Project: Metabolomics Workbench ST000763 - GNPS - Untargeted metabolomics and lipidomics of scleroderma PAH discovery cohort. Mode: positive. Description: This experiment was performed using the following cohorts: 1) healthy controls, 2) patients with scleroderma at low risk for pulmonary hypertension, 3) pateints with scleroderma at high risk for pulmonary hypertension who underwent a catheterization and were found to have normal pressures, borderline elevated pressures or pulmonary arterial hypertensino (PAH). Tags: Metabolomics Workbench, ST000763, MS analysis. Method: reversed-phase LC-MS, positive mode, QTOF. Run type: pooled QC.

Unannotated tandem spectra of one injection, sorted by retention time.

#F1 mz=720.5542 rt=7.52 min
579.5338 Th, 100
720.5497 Th, 76
184.0728 Th, 4
253.2516 Th, 2

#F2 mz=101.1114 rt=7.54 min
101.1133 Th, 100
84.0911 Th, 41
56.0608 Th, 38
59.0636 Th, 22
55.0572 Th, 16
60.0483 Th, 3
54.0451 Th, 2
83.0506 Th, 2
53.0417 Th, 2
83.0859 Th, 2

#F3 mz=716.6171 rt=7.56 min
716.6084 Th, 100
369.3494 Th, 38
100.1140 Th, 31
356.9751 Th, 20
607.3896 Th, 19
609.2690 Th, 18
575.5047 Th, 15
615.4916 Th, 11
419.3066 Th, 9
397.0020 Th, 9
495.2565 Th, 8
663.4741 Th, 7
551.3198 Th, 6
439.2061 Th, 5
617.1718 Th, 4
601.5149 Th, 4
383.3251 Th, 3
495.2800 Th, 2
187.1476 Th, 1

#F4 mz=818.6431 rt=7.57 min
760.5757 Th, 100
184.0715 Th, 43
762.5972 Th, 43
758.5005 Th, 30
760.6138 Th, 29
759.5326 Th, 27
635.5424 Th, 14
759.5140 Th, 10
527.3653 Th, 8
635.5200 Th, 7
598.5907 Th, 7
759.5633 Th, 5
613.5620 Th, 5
186.0795 Th, 4
124.9994 Th, 3

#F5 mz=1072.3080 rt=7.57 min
1072.3055 Th, 100
371.1015 Th, 37
355.0705 Th, 34
445.1213 Th, 28
1037.2694 Th, 26
429.0898 Th, 26
503.1089 Th, 14
281.0515 Th, 12
341.0182 Th, 11
519.1393 Th, 6
577.1267 Th, 4
266.9991 Th, 4
297.0827 Th, 3
221.0844 Th, 3
1021.2363 Th, 2
415.0383 Th, 2
223.0643 Th, 2
815.2169 Th, 2
799.1849 Th, 1
593.1573 Th, 1
295.1041 Th, 1
207.0321 Th, 1
667.1833 Th, 1
147.0663 Th, 1

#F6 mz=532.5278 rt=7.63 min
515.4110 Th, 100
532.5338 Th, 65
151.0946 Th, 32
329.2127 Th, 32
143.0173 Th, 31
515.3630 Th, 26
329.1989 Th, 12
333.2981 Th, 8

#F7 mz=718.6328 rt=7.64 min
718.6326 Th, 100
100.1137 Th, 23
184.0750 Th, 8
716.3271 Th, 3
577.5162 Th, 2
83.0916 Th, 1
375.2140 Th, 1

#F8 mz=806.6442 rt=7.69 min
806.6396 Th, 100
184.0732 Th, 45
665.5807 Th, 30
747.4747 Th, 14
777.1176 Th, 10
387.2899 Th, 7
623.4836 Th, 7
665.6072 Th, 5
386.2668 Th, 4
421.3128 Th, 4
766.5345 Th, 4
586.5856 Th, 3
385.2769 Th, 3
748.6175 Th, 3
415.3357 Th, 3
385.2593 Th, 3
604.5947 Th, 3
389.2993 Th, 2

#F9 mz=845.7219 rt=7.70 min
787.6685 Th, 100
184.0729 Th, 21
845.7182 Th, 14

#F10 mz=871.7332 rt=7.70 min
813.6835 Th, 100
871.7368 Th, 15
184.0734 Th, 14
812.5715 Th, 2

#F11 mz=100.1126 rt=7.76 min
55.0577 Th, 100
83.0876 Th, 80
100.1142 Th, 66
53.0420 Th, 4

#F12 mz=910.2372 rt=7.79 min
910.2380 Th, 100
355.0692 Th, 11
371.1026 Th, 10
357.0691 Th, 7
373.1006 Th, 6
447.1179 Th, 6
356.0724 Th, 6
445.1171 Th, 5
851.6726 Th, 5
431.0860 Th, 5
372.1003 Th, 5
446.1214 Th, 4
341.0205 Th, 4
429.0848 Th, 4
281.0531 Th, 4
343.0196 Th, 3
267.0014 Th, 3
430.0914 Th, 2
342.0209 Th, 2
283.0484 Th, 2
850.6641 Th, 2
505.1076 Th, 1
223.0616 Th, 1
297.0886 Th, 1
519.1292 Th, 1
282.0524 Th, 1
503.1215 Th, 1
792.6907 Th, 1
184.0755 Th, 1
521.1349 Th, 1
207.0323 Th, 1
299.0623 Th, 1
298.0843 Th, 1
523.1151 Th, 1
268.9889 Th, 1

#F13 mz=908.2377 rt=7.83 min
908.2382 Th, 100
355.0687 Th, 24
371.1007 Th, 24
445.1196 Th, 13
850.6698 Th, 12
429.0899 Th, 11
281.0499 Th, 7
341.0167 Th, 5
267.0000 Th, 3
849.6444 Th, 2
503.1067 Th, 2
521.1196 Th, 2
519.1299 Th, 2
223.0596 Th, 2
878.1397 Th, 2
297.0844 Th, 2
299.0476 Th, 1
519.1508 Th, 1
207.0276 Th, 1
223.0757 Th, 1
147.0663 Th, 1
184.0710 Th, 1
73.0507 Th, 1

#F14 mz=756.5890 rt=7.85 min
756.5812 Th, 100
337.2728 Th, 30
420.3208 Th, 19
615.5696 Th, 13
184.0739 Th, 3
322.3548 Th, 3
460.2859 Th, 2
339.2942 Th, 2
597.5692 Th, 2
335.3314 Th, 1
738.5726 Th, 1
697.4749 Th, 1
263.2363 Th, 1
494.3586 Th, 1

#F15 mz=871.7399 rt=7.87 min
813.6817 Th, 100
871.7308 Th, 21
184.0735 Th, 18
811.6538 Th, 3
812.5512 Th, 2
766.6563 Th, 2

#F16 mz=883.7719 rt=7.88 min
766.6515 Th, 100
823.6659 Th, 67
784.6624 Th, 44
825.6499 Th, 40
604.6027 Th, 39
264.2683 Th, 10
764.5887 Th, 9
622.6088 Th, 7
184.0717 Th, 5
586.5905 Th, 4
784.5758 Th, 4
236.2401 Th, 3
824.6190 Th, 3
464.3519 Th, 2
586.5721 Th, 2
574.5869 Th, 2

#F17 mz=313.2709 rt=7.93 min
149.0227 Th, 100
91.0548 Th, 69
205.0872 Th, 38
239.0756 Th, 9
85.1060 Th, 5
254.1499 Th, 5
57.0710 Th, 4
212.1395 Th, 3
156.1191 Th, 3
83.0855 Th, 3
81.0741 Th, 3
296.2112 Th, 3

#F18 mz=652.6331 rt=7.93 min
355.2762 Th, 100
652.6307 Th, 79
463.3729 Th, 51
617.5515 Th, 47
634.6091 Th, 44
553.5775 Th, 41
616.5987 Th, 32
617.5224 Th, 31
353.2633 Th, 31
355.3173 Th, 29
59.0631 Th, 28
519.4545 Th, 25
491.4178 Th, 24
491.3972 Th, 22
264.2590 Th, 18
634.6462 Th, 16
535.5504 Th, 15
547.4841 Th, 10
463.3916 Th, 9
435.3327 Th, 9
339.2915 Th, 8
337.2744 Th, 8
519.4352 Th, 5
491.4291 Th, 5

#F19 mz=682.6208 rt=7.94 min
88.0781 Th, 100
88.1116 Th, 46
553.3251 Th, 43
577.5790 Th, 31
665.4596 Th, 27
664.6011 Th, 27
609.3951 Th, 26
497.2700 Th, 23
664.6382 Th, 20
665.4481 Th, 13
665.4712 Th, 13
665.4263 Th, 10
609.4247 Th, 6
552.3412 Th, 6
236.2370 Th, 4

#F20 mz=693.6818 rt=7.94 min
576.5691 Th, 100
633.4736 Th, 36
594.5777 Th, 29
236.2380 Th, 23
693.6917 Th, 23
321.2108 Th, 22
264.2710 Th, 10
558.5632 Th, 10
546.5565 Th, 5
295.1952 Th, 4
340.3426 Th, 4
377.2360 Th, 3
254.2520 Th, 3
224.2416 Th, 2
405.3331 Th, 2

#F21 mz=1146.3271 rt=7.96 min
1146.3234 Th, 100
355.0703 Th, 23
371.1017 Th, 21
429.0887 Th, 20
1111.2882 Th, 19
445.1205 Th, 16
503.1069 Th, 7
341.0183 Th, 7
281.0511 Th, 6
519.1377 Th, 3
266.9988 Th, 2
221.0843 Th, 2
577.1254 Th, 2
1095.2546 Th, 2
415.0375 Th, 1
297.0832 Th, 1
651.1442 Th, 1
223.0638 Th, 1
295.1020 Th, 1
889.2358 Th, 1
741.1974 Th, 1
207.0327 Th, 1
369.1208 Th, 1
873.2024 Th, 1
593.1559 Th, 1

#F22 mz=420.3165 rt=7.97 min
420.3191 Th, 100
313.0057 Th, 68
325.0379 Th, 38
411.3126 Th, 35
403.1489 Th, 20
162.9529 Th, 13
222.0156 Th, 7
88.1112 Th, 5
337.1905 Th, 5

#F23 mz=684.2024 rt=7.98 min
684.2006 Th, 100
429.0889 Th, 61
341.0183 Th, 41
355.0701 Th, 28
221.0846 Th, 13
281.0517 Th, 8
207.0326 Th, 8
266.9999 Th, 7
400.9848 Th, 6
147.0660 Th, 4
295.1036 Th, 3
324.9857 Th, 2
489.0549 Th, 2
475.0052 Th, 2
73.0487 Th, 2
445.1214 Th, 1

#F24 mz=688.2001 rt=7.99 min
688.1990 Th, 100
431.0871 Th, 11
433.0822 Th, 10
343.0149 Th, 9
432.0871 Th, 7
357.0674 Th, 6
345.0139 Th, 5
344.0203 Th, 3
359.0622 Th, 3
342.0189 Th, 3
341.0159 Th, 3
358.0703 Th, 3
430.0909 Th, 3
223.0835 Th, 2
283.0493 Th, 2
221.0858 Th, 2
209.0290 Th, 2
355.0688 Th, 2
222.0844 Th, 2
207.0325 Th, 2
268.9987 Th, 2
356.0716 Th, 1
282.0493 Th, 1
147.0654 Th, 1
429.0909 Th, 1
402.9800 Th, 1
267.0001 Th, 1
281.0522 Th, 1
404.9763 Th, 1
403.9902 Th, 1
208.0323 Th, 1
149.0645 Th, 1
297.0981 Th, 1
284.0478 Th, 1
225.0730 Th, 1
477.0011 Th, 1

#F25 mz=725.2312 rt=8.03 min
725.2292 Th, 100
643.5125 Th, 16
59.0614 Th, 14

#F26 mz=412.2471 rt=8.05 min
412.2496 Th, 100
100.1141 Th, 86
83.0886 Th, 31
88.1140 Th, 5

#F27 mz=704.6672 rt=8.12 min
704.6631 Th, 100
184.0737 Th, 31
687.5731 Th, 17
59.0633 Th, 15
370.3641 Th, 11
370.3472 Th, 8
369.3471 Th, 8
318.2183 Th, 6
587.5863 Th, 5
336.2371 Th, 4
686.5630 Th, 4
185.0759 Th, 3
644.5400 Th, 2
100.1114 Th, 1

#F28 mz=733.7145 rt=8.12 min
733.7153 Th, 100
616.6042 Th, 96
628.5984 Th, 96
616.6261 Th, 52
184.0728 Th, 50
264.2688 Th, 42
646.6166 Th, 26
634.6051 Th, 20
88.1127 Th, 19
313.2743 Th, 18
592.5858 Th, 17
548.3284 Th, 12
420.3234 Th, 11
341.3171 Th, 10
278.2898 Th, 9
262.2563 Th, 8
250.2620 Th, 8
238.2564 Th, 8
421.3441 Th, 7
100.1100 Th, 7
342.3165 Th, 6

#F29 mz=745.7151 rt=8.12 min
628.6019 Th, 100
646.6111 Th, 29
745.7244 Th, 23
610.5916 Th, 11
264.2674 Th, 10
262.2541 Th, 8
184.0730 Th, 3
280.2572 Th, 3

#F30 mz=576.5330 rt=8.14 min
576.5403 Th, 100
559.3915 Th, 18
559.3464 Th, 6
100.1146 Th, 6
102.1243 Th, 3
133.0881 Th, 3

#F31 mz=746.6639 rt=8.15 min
746.6580 Th, 100
184.0738 Th, 37
629.6028 Th, 22
100.1143 Th, 19
282.2794 Th, 16
647.6144 Th, 15
628.6069 Th, 11
605.5435 Th, 10
611.6013 Th, 8
306.2852 Th, 5
629.6276 Th, 4
263.2627 Th, 4
646.6124 Th, 4
647.5889 Th, 4
262.2506 Th, 3
308.2922 Th, 3
605.5253 Th, 2
605.6215 Th, 2
599.5859 Th, 2
744.2521 Th, 2
628.5733 Th, 2
306.2698 Th, 1
55.0618 Th, 1
101.1099 Th, 1
605.5833 Th, 1
133.0933 Th, 1
83.0876 Th, 1

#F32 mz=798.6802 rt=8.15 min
780.6729 Th, 100
618.6214 Th, 62
184.0733 Th, 39
600.6158 Th, 22
264.2685 Th, 17
739.5778 Th, 15
780.5769 Th, 15
738.5971 Th, 13
250.2523 Th, 11
780.6342 Th, 11
739.5462 Th, 8
391.2881 Th, 8
740.5372 Th, 7
282.2855 Th, 3
758.5593 Th, 3
593.5677 Th, 3
149.0235 Th, 2
781.6420 Th, 2

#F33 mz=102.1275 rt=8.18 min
102.1298 Th, 100
60.0480 Th, 42
58.0677 Th, 14
60.0845 Th, 14
74.0989 Th, 8
72.0839 Th, 4
84.0835 Th, 1

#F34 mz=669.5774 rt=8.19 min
59.0623 Th, 100

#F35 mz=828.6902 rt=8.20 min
828.6866 Th, 100
810.6804 Th, 25
184.0731 Th, 17
630.6178 Th, 8
648.6313 Th, 8
264.2705 Th, 3
632.6392 Th, 1
618.6191 Th, 1
185.0780 Th, 1
780.6044 Th, 1
816.6939 Th, 1
369.3505 Th, 1
666.6380 Th, 1
815.6995 Th, 1
384.3841 Th, 1
811.6219 Th, 1
817.7135 Th, 1
252.2683 Th, 1
282.2774 Th, 1

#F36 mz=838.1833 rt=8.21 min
778.6052 Th, 100
654.6137 Th, 78
779.6075 Th, 16
838.1829 Th, 10
655.6126 Th, 6
614.6195 Th, 3

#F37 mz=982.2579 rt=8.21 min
982.2537 Th, 100
371.1005 Th, 20
355.0699 Th, 20
445.1157 Th, 17
429.0892 Th, 10
341.0171 Th, 6
281.0493 Th, 5
519.1408 Th, 3
266.9979 Th, 2
503.1031 Th, 2
297.0811 Th, 2
223.0633 Th, 1
595.1255 Th, 1
207.0303 Th, 1
415.0290 Th, 1
147.0673 Th, 1

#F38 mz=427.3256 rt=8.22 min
427.3266 Th, 100
418.3188 Th, 37
162.9471 Th, 20
222.0267 Th, 8
100.1162 Th, 7
322.2115 Th, 6
264.2623 Th, 5
101.1164 Th, 5

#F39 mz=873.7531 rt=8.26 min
815.6964 Th, 100
873.7418 Th, 19
184.0739 Th, 17
786.5992 Th, 7
814.5822 Th, 3

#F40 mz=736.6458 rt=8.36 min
736.6445 Th, 100
100.1126 Th, 22
701.5778 Th, 11
369.3501 Th, 10
631.6083 Th, 8
637.6349 Th, 5
431.2744 Th, 5
683.5662 Th, 4
264.2715 Th, 4
83.0872 Th, 3
179.0014 Th, 3
676.4865 Th, 2
619.5970 Th, 2
719.5496 Th, 2
579.5312 Th, 2
676.4589 Th, 2
613.6185 Th, 2
631.6343 Th, 1
88.1109 Th, 1
692.5652 Th, 1
74.0956 Th, 1
611.2870 Th, 1
336.1841 Th, 1
719.5799 Th, 1
631.6569 Th, 1
611.2573 Th, 1
185.0741 Th, 1
